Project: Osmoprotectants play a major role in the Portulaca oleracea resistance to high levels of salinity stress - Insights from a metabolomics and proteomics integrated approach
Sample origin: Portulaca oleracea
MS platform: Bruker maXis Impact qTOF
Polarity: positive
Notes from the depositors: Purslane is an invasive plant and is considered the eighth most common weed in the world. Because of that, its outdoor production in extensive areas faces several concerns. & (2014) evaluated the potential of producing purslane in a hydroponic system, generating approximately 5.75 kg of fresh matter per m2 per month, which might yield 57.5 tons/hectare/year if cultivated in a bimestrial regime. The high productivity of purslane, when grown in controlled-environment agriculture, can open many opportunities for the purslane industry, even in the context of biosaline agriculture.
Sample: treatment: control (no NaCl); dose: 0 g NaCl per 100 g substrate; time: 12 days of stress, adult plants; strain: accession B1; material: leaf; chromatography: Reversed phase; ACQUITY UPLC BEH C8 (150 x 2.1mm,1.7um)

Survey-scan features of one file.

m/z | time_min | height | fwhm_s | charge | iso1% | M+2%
585.559 | 15.39 | 3.5e3 | 11 | 1 | 43 | -
872.763 | 15.40 | 6.5e3 | 11 | - | - | -
893.690 | 15.40 | 4.6e3 | 10 | - | - | -
601.533 | 15.40 | 3.8e3 | 12 | 1 | 52 | 23
870.757 | 15.43 | 3.2e4 | 10 | 1 | 66 | -
891.686 | 15.43 | 1.6e4 | 11 | 1 | 65 | -
875.712 | 15.43 | 9.5e3 | 10 | 1 | 65 | 23
415.431 | 15.52 | 2.3e3 | 10 | 1 | 34 | -
896.772 | 15.55 | 2.3e4 | 11 | 1 | 68 | 26
901.727 | 15.56 | 6.4e3 | 11 | 1 | 71 | 25
917.701 | 15.57 | 1.1e4 | 11 | 1 | 76 | 34
1037.875 | 15.62 | 2.1e3 | 21 | - | - | -
1036.872 | 15.66 | 2.9e3 | 23 | - | - | -
658.615 | 15.70 | 2.2e3 | 8 | - | - | -
815.651 | 15.73 | 2.1e3 | 12 | - | - | -
794.724 | 15.74 | 2.1e3 | 20 | - | - | -
897.776 | 15.82 | 1.1e4 | 9 | 1 | 48 | -
919.706 | 15.82 | 2.5e3 | 10 | 1 | 51 | -
917.701 | 15.82 | 8.1e3 | 10 | - | - | -
902.731 | 15.82 | 3.1e3 | 9 | 1 | 47 | -
966.829 | 15.82 | 2.6e3 | 15 | - | - | -
896.772 | 15.84 | 1.8e4 | 9 | - | - | -
901.728 | 15.85 | 5.7e3 | 10 | - | - | -
918.705 | 15.85 | 5.6e3 | 9 | - | - | -
967.833 | 15.87 | 2.2e3 | 13 | 1 | 41 | -
820.742 | 15.99 | 2.3e3 | 34 | - | - | -
808.741 | 16.07 | 2.2e3 | 36 | - | - | -
750.630 | 16.09 | 3.8e3 | 10 | - | - | -
803.576 | 16.10 | 3.0e3 | 11 | 1 | 58 | -
766.652 | 16.11 | 2.4e5 | 9 | 1 | 54 | 15
787.581 | 16.11 | 6.3e4 | 11 | 1 | 59 | 23
771.607 | 16.11 | 3.6e4 | 11 | 1 | 65 | 19
769.662 | 16.12 | 8.1e3 | 9 | - | - | -
749.625 | 16.12 | 5.5e3 | 9 | - | - | -
782.646 | 16.12 | 4.2e3 | 10 | 1 | 59 | -
846.757 | 16.15 | 1.8e4 | 9 | 1 | 51 | 19
867.686 | 16.16 | 5.1e3 | 10 | 1 | 68 | 32
851.713 | 16.17 | 3.4e3 | 10 | 1 | 64 | -
880.721 | 16.17 | 5.2e3 | 9 | 1 | 72 | -
874.779 | 16.22 | 7.5e3 | 10 | - | - | -
878.731 | 16.23 | 6.5e3 | 10 | 1 | 43 | -
893.702 | 16.24 | 1.4e4 | 10 | 1 | 78 | 28
875.783 | 16.26 | 2.7e3 | 10 | 1 | 29 | -
872.773 | 16.27 | 3.6e4 | 11 | 1 | 61 | -
877.728 | 16.27 | 9.0e3 | 10 | - | - | -
834.757 | 16.30 | 2.4e3 | 21 | - | - | -
323.150 | 16.32 | 5.2e3 | 323 | - | - | -
548.404 | 16.35 | 3.8e3 | 388 | - | - | -
305.139 | 16.40 | 8.3e3 | 481 | - | - | -
722.684 | 16.43 | 2.1e3 | 8 | 1 | 53 | -
904.747 | 16.47 | 3.7e3 | 20 | - | - | -
903.744 | 16.53 | 6.2e3 | 19 | - | - | -
898.789 | 16.54 | 2.2e4 | 19 | 1 | 69 | 32
919.718 | 16.54 | 9.1e3 | 20 | 1 | 75 | 37
796.741 | 16.54 | 2.5e3 | 28 | - | - | -
369.353 | 16.54 | 1.9e3 | 74 | - | - | -
822.757 | 16.58 | 3.6e3 | 28 | 1 | 61 | -
843.687 | 16.60 | 1.9e3 | 18 | - | - | -
995.865 | 16.75 | 2.6e3 | 11 | 1 | 53 | -
415.431 | 16.77 | 2.9e3 | 10 | - | - | -
681.597 | 16.77 | 2.2e3 | 11 | 1 | 57 | -
994.862 | 16.80 | 3.2e3 | 13 | - | - | -
1015.791 | 16.81 | 2.0e3 | 10 | - | - | -
853.728 | 16.81 | 3.5e3 | 11 | 1 | 77 | 26
850.781 | 16.81 | 2.8e3 | 10 | - | - | -
869.702 | 16.83 | 5.7e3 | 11 | 1 | 64 | 35
848.773 | 16.84 | 1.3e4 | 11 | 1 | 58 | -
929.761 | 16.88 | 2.0e3 | 8 | - | - | -
924.805 | 16.91 | 7.1e3 | 9 | 1 | 58 | -
876.796 | 16.91 | 4.6e3 | 10 | 1 | 29 | -
945.734 | 16.91 | 2.7e3 | 10 | 1 | 84 | 45
874.789 | 16.94 | 1.9e4 | 10 | 1 | 62 | -
895.718 | 16.95 | 7.9e3 | 10 | 1 | 64 | 36
879.745 | 16.95 | 5.3e3 | 9 | 1 | 63 | 30
810.757 | 17.01 | 1.9e3 | 42 | - | - | -
762.715 | 17.02 | 4.1e3 | 11 | - | - | -
686.646 | 17.02 | 2.5e3 | 11 | 1 | 48 | -
763.718 | 17.06 | 2.5e3 | 10 | - | - | -
836.773 | 17.07 | 2.4e3 | 19 | - | - | -
879.744 | 17.21 | 4.2e3 | 11 | 1 | 68 | -
874.789 | 17.23 | 1.4e4 | 11 | 1 | 63 | 28
895.718 | 17.24 | 6.3e3 | 11 | 1 | 69 | -
900.805 | 17.27 | 2.0e4 | 12 | 1 | 68 | 26
489.807 | 17.27 | 3.4e3 | 2 | - | - | -
471.797 | 17.27 | 3.3e3 | 2 | - | - | -
531.854 | 17.27 | 2.2e3 | 2 | - | - | -
921.734 | 17.32 | 9.4e3 | 12 | 1 | 70 | -
905.760 | 17.33 | 6.2e3 | 11 | 1 | 65 | -
923.739 | 17.36 | 3.0e3 | 11 | 1 | 49 | -
721.629 | 17.39 | 2.2e3 | 11 | 1 | 56 | -
700.699 | 17.41 | 2.8e3 | 12 | - | - | -
457.259 | 17.53 | 2.5e3 | 111 | - | - | -
825.777 | 17.56 | 3.1e3 | 13 | - | - | -
824.774 | 17.61 | 4.6e3 | 16 | - | - | -
948.754 | 17.61 | 2.5e3 | 10 | 1 | 55 | -
928.828 | 17.61 | 2.3e3 | 13 | 1 | 39 | -
947.751 | 17.64 | 3.1e3 | 11 | - | - | -
926.821 | 17.65 | 7.1e3 | 10 | 1 | 67 | -
931.777 | 17.65 | 2.1e3 | 12 | - | - | -
852.796 | 17.66 | 2.9e3 | 12 | - | - | -
855.746 | 17.68 | 3.2e3 | 11 | 1 | 65 | 38
871.718 | 17.69 | 4.8e3 | 12 | 1 | 59 | -
850.789 | 17.70 | 1.2e4 | 11 | 1 | 59 | -
873.723 | 17.71 | 1.9e3 | 9 | - | - | -
1022.894 | 17.76 | 3.1e3 | 12 | 1 | 77 | 49
1043.824 | 17.78 | 2.0e3 | 10 | - | - | -
897.734 | 17.80 | 5.8e3 | 22 | 1 | 64 | -
876.805 | 17.81 | 1.2e4 | 21 | 1 | 59 | -
371.317 | 17.83 | 5.1e3 | 329 | - | - | -
810.793 | 17.84 | 2.5e3 | 9 | - | - | -
882.763 | 17.84 | 2.3e3 | 22 | - | - | -
711.550 | 17.92 | 2.3e3 | 14 | - | - | -
878.811 | 17.95 | 3.1e3 | 20 | - | - | -
899.739 | 17.95 | 1.9e3 | 19 | - | - | -
881.760 | 17.97 | 3.3e3 | 21 | - | - | -
688.699 | 17.98 | 1.9e3 | 10 | 1 | 60 | -
448.352 | 18.00 | 2.0e3 | 54 | - | - | -
415.431 | 18.00 | 2.3e3 | 11 | 1 | 44 | -
709.628 | 18.00 | 2.0e3 | 10 | 1 | 54 | 56
923.750 | 18.03 | 5.5e3 | 12 | - | - | -
953.840 | 18.04 | 2.3e3 | 11 | - | - | -
902.820 | 18.05 | 1.3e4 | 12 | 1 | 64 | 25
907.775 | 18.05 | 3.1e3 | 12 | - | - | -
952.837 | 18.06 | 3.0e3 | 9 | - | - | -
924.753 | 18.07 | 4.0e3 | 10 | - | - | -
435.275 | 18.07 | 3.7e3 | 342 | - | - | -
358.370 | 18.08 | 2.4e3 | 10 | - | - | -
908.779 | 18.09 | 2.3e3 | 12 | - | - | -
489.808 | 18.12 | 3.9e3 | 4 | - | - | -
531.854 | 18.12 | 2.4e3 | 4 | - | - | -
471.797 | 18.13 | 2.9e3 | 5 | - | - | -
811.676 | 18.19 | 2.3e3 | 9 | 1 | 63 | -
790.746 | 18.20 | 4.2e3 | 10 | 1 | 64 | -
409.384 | 18.22 | 3.2e3 | 16 | - | - | -
362.928 | 18.25 | 2.0e3 | 5 | - | - | -
725.566 | 18.28 | 3.4e3 | 19 | 1 | 61 | 32
964.815 | 18.30 | 4.5e3 | 22 | - | - | -
965.818 | 18.32 | 3.8e3 | 15 | - | - | -
704.637 | 18.32 | 2.4e3 | 17 | 1 | 57 | -
985.745 | 18.34 | 1.9e3 | 18 | 1 | 83 | -
928.837 | 18.39 | 2.3e3 | 20 | 1 | 72 | -
949.767 | 18.40 | 2.2e3 | 17 | - | - | -
471.797 | 19.16 | 4.7e3 | 2 | - | - | -
489.808 | 19.17 | 5.9e3 | 2 | - | - | -
531.856 | 19.17 | 2.0e3 | 4 | - | - | -
471.797 | 19.41 | 2.2e3 | 7 | - | - | -
